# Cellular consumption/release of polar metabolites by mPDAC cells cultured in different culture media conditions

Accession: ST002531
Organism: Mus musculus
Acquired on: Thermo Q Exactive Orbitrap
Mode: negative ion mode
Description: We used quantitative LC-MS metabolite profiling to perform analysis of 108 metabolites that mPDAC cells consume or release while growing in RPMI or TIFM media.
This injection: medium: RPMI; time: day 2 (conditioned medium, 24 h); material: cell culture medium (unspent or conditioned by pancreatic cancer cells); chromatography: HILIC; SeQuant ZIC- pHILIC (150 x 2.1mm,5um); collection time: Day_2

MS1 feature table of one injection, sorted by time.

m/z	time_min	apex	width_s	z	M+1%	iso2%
116.036	13.19	2.3e4	26	-	-	-
255.884	13.23	2.6e4	48	-	-	-
112.041	13.23	2.3e4	65	-	-	-
137.988	13.23	2.2e4	25	-	-	-
217.566	13.23	2.1e4	6	-	-	-
159.517	13.25	3.3e4	4	-	-	-
553.815	13.25	2.1e4	11	-	-	-
436.138	13.27	1.2e5	11	-	-	-
154.967	13.27	7.9e4	12	-	-	-
140.920	13.27	3.7e4	93	-	-	-
136.938	13.27	3.3e4	33	-	-	-
94.972	13.27	3.2e4	24	-	-	-
638.043	13.27	2.9e4	16	-	-	-
215.965	13.27	1.9e4	24	-	-	-
94.994	13.29	9.7e4	16	-	-	-
115.921	13.29	2.3e4	20	-	-	-
124.041	13.29	2.2e4	67	-	-	-
254.921	13.29	2.2e4	35	-	-	-
139.977	13.29	1.9e4	51	-	-	-
485.137	13.31	2.8e4	11	-	-	-
489.070	13.31	2.0e4	44	-	-	-
270.927	13.33	2.1e4	35	-	-	-
212.930	13.33	2.0e4	56	-	-	-
480.156	13.37	5.0e4	13	-	-	-
172.971	13.37	3.7e4	6	-	-	-
371.871	13.39	2.6e4	23	-	-	-
638.065	13.39	2.4e4	6	-	-	-
468.110	13.43	4.2e4	10	-	-	-
330.904	13.43	3.9e4	22	-	-	-
340.933	13.43	2.4e4	36	-	-	-
297.920	13.43	2.1e4	21	-	-	-
286.914	13.45	1.6e5	76	-	-	-
104.004	13.45	3.8e4	10	-	-	-
270.937	13.45	2.5e4	19	-	-	-
204.915	13.45	2.5e4	45	-	-	-
466.873	13.45	2.4e4	35	-	-	-
865.181	13.45	2.2e4	13	-	-	-
499.153	13.45	2.1e4	32	-	-	-
157.125	13.45	2.1e4	182	-	-	-
302.003	13.45	1.9e4	34	-	-	-
172.971	13.47	4.0e4	6	-	-	-
335.905	13.49	2.6e4	29	-	-	-
115.921	13.49	2.4e4	15	-	-	-
337.901	13.49	2.3e4	50	-	-	-
87.046	13.49	2.3e4	85	-	-	-
253.886	13.49	2.1e4	68	-	-	-
288.911	13.51	6.8e4	75	-	-	-
234.916	13.51	2.9e4	19	-	-	-
408.903	13.51	2.6e4	42	-	-	-
370.872	13.53	8.8e4	76	-	-	-
348.915	13.53	3.6e4	33	-	-	-
94.994	13.55	9.9e4	9	-	-	-
159.512	13.55	3.5e4	34	-	-	-
293.893	13.55	3.3e4	62	-	-	-
325.187	13.55	2.9e4	48	-	-	-
154.089	13.55	2.2e4	69	-	-	-
252.886	13.57	1.8e5	79	-	-	-
115.005	13.57	4.5e4	39	-	-	-
311.171	13.57	3.5e4	27	-	-	-
254.884	13.59	1.8e5	80	-	-	-
411.093	13.59	1.1e5	52	1	23	-
252.926	13.59	8.8e4	41	-	-	-
89.044	13.59	3.2e4	11	-	-	-
211.933	13.59	3.0e4	57	-	-	-
272.924	13.59	2.7e4	40	-	-	-
467.145	13.59	2.5e4	48	-	-	-
474.846	13.59	2.4e4	36	-	-	-
215.966	13.59	1.9e4	21	-	-	-
80.917	13.61	5.1e4	92	-	-	-
414.879	13.61	3.8e4	36	-	-	-
320.898	13.61	3.7e4	75	-	-	-
287.914	13.61	3.0e4	24	-	-	-
360.891	13.61	2.6e4	59	-	-	-
162.962	13.63	7.0e4	82	-	-	-
78.919	13.63	4.8e4	39	-	-	-
407.905	13.66	3.3e4	38	-	-	-
484.883	13.68	7.8e4	42	-	-	-
241.059	13.68	6.5e4	12	-	-	-
137.942	13.68	4.1e4	40	-	-	-
562.862	13.68	3.5e4	33	-	-	-
364.892	13.68	2.7e4	35	-	-	-
157.052	13.68	2.5e4	57	-	-	-
372.869	13.68	2.0e4	36	-	-	-
336.901	13.70	8.3e4	52	-	-	-
398.876	13.70	2.5e4	47	-	-	-
94.978	13.72	8.5e4	29	-	-	-
227.131	13.72	2.6e4	47	-	-	-
135.946	13.74	1.0e5	36	-	-	-
209.936	13.74	7.0e4	53	-	-	-
140.967	13.74	2.2e4	82	-	-	-
396.868	13.74	2.2e4	29	-	-	-
228.934	13.76	6.6e4	81	-	-	-
78.919	13.76	4.3e4	21	-	-	-
172.967	13.76	3.8e4	9	-	-	-
254.921	13.76	2.6e4	51	-	-	-
865.184	13.76	2.3e4	11	-	-	-
553.775	13.76	2.1e4	9	-	-	-
137.987	13.76	1.9e4	21	-	-	-
406.906	13.78	1.4e5	46	-	-	-
172.953	13.78	5.4e4	26	-	-	-
